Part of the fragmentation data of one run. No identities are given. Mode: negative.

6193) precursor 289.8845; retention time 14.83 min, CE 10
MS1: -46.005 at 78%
pic 271.8697 intensité 100, pic 243.8844 intensité 79, pic 156.8668 intensité 50, pic 208.8655 intensité 50, pic 173.8927 intensité 48, pic 220.8471 intensité 48, pic 243.8779 intensité 22

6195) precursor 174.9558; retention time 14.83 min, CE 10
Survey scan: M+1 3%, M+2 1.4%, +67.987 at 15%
pic 130.9669 intensité 100, pic 102.9702 intensité 80

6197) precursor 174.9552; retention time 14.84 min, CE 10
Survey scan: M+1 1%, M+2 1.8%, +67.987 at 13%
pic 164.4807 intensité 100, pic 86.9765 intensité 83, pic 63.1566 intensité 56, pic 58.1347 intensité 55, pic 112.4039 intensité 39, pic 106.3597 intensité 27, pic 99.9252 intensité 18, pic 87.9140 intensité 13, pic 163.7204 intensité 13

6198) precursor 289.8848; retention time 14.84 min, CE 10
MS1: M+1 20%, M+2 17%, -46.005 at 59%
pic 215.9798 intensité 100, pic 209.8651 intensité 69, pic 150.9211 intensité 64, pic 228.8430 intensité 64, pic 217.8802 intensité 56, pic 227.8828 intensité 25

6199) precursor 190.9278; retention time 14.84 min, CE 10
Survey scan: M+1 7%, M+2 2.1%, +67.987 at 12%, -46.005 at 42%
pic 102.9485 intensité 100, pic 150.9063 intensité 57

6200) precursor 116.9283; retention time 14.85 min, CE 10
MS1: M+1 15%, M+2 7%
pic 116.9273 intensité 100

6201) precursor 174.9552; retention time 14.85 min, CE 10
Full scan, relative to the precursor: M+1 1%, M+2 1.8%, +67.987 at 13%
pic 145.1115 intensité 100, pic 146.9617 intensité 22

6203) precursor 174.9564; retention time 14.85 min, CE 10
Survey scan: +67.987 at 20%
pic 70.0544 intensité 100, pic 174.9534 intensité 76, pic 77.5259 intensité 59, pic 86.9727 intensité 37

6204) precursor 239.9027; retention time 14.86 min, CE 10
pic 195.9204 intensité 100, pic 149.9046 intensité 83, pic 148.9016 intensité 83, pic 146.9581 intensité 72, pic 151.9177 intensité 72, pic 86.9787 intensité 64, pic 152.8974 intensité 50, pic 149.9652 intensité 47, pic 150.9144 intensité 47, pic 168.8904 intensité 39

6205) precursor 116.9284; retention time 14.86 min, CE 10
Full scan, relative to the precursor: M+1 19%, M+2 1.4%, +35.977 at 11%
pic 99.9252 intensité 100, pic 101.1771 intensité 90, pic 116.9265 intensité 86

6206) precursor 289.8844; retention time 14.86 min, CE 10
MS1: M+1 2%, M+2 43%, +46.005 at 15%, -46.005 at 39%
pic 194.9089 intensité 100, pic 243.8627 intensité 80, pic 227.8454 intensité 32, pic 156.9611 intensité 26, pic 208.8651 intensité 22

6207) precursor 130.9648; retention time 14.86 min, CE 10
pic 56.2668 intensité 100

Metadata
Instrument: Waters SYNAPT G2-S
